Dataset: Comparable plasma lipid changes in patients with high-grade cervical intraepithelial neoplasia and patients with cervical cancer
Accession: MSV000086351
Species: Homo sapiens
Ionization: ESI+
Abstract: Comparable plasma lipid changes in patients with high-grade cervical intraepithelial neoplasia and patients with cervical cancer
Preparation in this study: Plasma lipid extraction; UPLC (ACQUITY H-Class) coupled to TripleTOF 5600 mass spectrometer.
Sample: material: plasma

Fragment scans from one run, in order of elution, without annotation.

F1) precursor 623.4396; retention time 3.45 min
>50%: m/z 623.4445 623.4375
15-50%: m/z 615.4305
4-15%: m/z 614.9224 274.1770

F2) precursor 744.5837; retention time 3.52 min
>50%: m/z 744.5887 744.5772
4-15%: m/z 700.9007 700.7212 684.8642 683.1755 682.7730 674.5797 657.3012 121.0665 89.0644

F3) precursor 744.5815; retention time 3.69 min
>50%: m/z 744.5856 744.5740
4-15%: m/z 727.5470

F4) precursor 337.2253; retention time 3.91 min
>50%: m/z 59.0635
15-50%: m/z 337.2304 337.2252
4-15%: m/z 279.0887 216.9423 175.0336 167.1136 165.1559 142.1334 116.0577 84.0840 58.8910

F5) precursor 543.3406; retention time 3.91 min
>50%: m/z 543.3400 543.3334
15-50%: m/z 524.3901 524.3803 524.3706 524.3641 524.3577 524.3512
4-15%: m/z 104.1094

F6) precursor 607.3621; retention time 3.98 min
>50%: m/z 607.3646 607.3576
4-15%: m/z 524.3804 88.1084

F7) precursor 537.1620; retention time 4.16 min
>50%: m/z 537.1668 537.1603
4-15%: m/z 520.1383 520.1254 504.0975 282.0494 281.0466

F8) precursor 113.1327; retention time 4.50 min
>50%: m/z 85.0282 73.0316 71.0673 69.0322 56.0504

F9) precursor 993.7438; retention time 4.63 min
>50%: m/z 993.7454 993.7365
<4%: m/z 990.6523 931.8635 931.5831 177.1034 108.9713

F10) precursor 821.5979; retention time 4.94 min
>50%: m/z 821.5983 821.5903
4-15%: m/z 816.6125 803.5112 791.1475 777.8549 697.8599

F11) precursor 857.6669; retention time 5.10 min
>50%: m/z 857.6668 857.6544
4-15%: m/z 797.4490 795.8020 792.3182 777.7465 772.5893 467.2027

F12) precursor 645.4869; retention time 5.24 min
>50%: m/z 645.4884 645.4777
15-50%: m/z 645.4956
4-15%: m/z 636.9448 295.6904

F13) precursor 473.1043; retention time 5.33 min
>50%: m/z 473.1014
4-15%: m/z 412.8703 172.1166 59.0753 59.0688

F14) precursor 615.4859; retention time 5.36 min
>50%: m/z 615.4814
15-50%: m/z 607.4354 606.9514

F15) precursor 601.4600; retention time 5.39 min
>50%: m/z 601.4601 601.4532
4-15%: m/z 592.9318
<4%: m/z 88.1122

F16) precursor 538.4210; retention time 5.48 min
>50%: m/z 538.4173
15-50%: m/z 521.1398
4-15%: m/z 281.0533

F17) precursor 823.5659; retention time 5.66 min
>50%: m/z 823.5782 823.5620 805.5693 805.5573 805.5493 805.5372
15-50%: m/z 805.5894 805.5773 805.5172
4-15%: m/z 793.7669

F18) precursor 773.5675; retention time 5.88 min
>50%: m/z 773.5734 773.5616
4-15%: m/z 184.0691

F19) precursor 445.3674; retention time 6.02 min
>50%: m/z 445.3694 445.3635
15-50%: m/z 429.0945 341.0132 59.0654 59.0589

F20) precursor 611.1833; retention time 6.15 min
>50%: m/z 611.1871 611.1802
15-50%: m/z 356.0770

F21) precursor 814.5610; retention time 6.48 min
>50%: m/z 814.5703 814.5541
4-15%: m/z 796.5450 796.5331 780.5481

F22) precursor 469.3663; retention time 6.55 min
>50%: m/z 469.3707
4-15%: m/z 410.8307 385.0366 363.8285 351.1584 349.9680 342.7344 59.0665

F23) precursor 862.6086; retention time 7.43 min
>50%: m/z 862.6194 862.6111 804.5635 804.5555 804.5435
15-50%: m/z 804.4995

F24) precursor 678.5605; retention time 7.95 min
>50%: m/z 678.5635 678.5562
<4%: m/z 126.0906

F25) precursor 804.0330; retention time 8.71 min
>50%: m/z 745.5452
15-50%: m/z 746.5563 197.2280 184.0752

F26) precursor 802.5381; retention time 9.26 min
>50%: m/z 802.5446 802.5286
15-50%: m/z 759.5909 759.5598

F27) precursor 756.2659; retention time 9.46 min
>50%: m/z 184.0749 184.0692
15-50%: m/z 739.5737 738.5904 732.5436 601.5080 552.3782

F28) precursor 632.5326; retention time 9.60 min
>50%: m/z 632.5353 632.5246
15-50%: m/z 615.5060 615.4920
4-15%: m/z 615.4780 615.4604 597.4998 597.4894 597.4825 337.2881 337.2751 335.2698

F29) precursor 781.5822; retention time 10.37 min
>50%: m/z 781.5826 781.5708
4-15%: m/z 680.4753

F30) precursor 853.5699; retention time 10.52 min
>50%: m/z 853.5814 853.5732 853.5649
15-50%: m/z 795.6166 795.5966
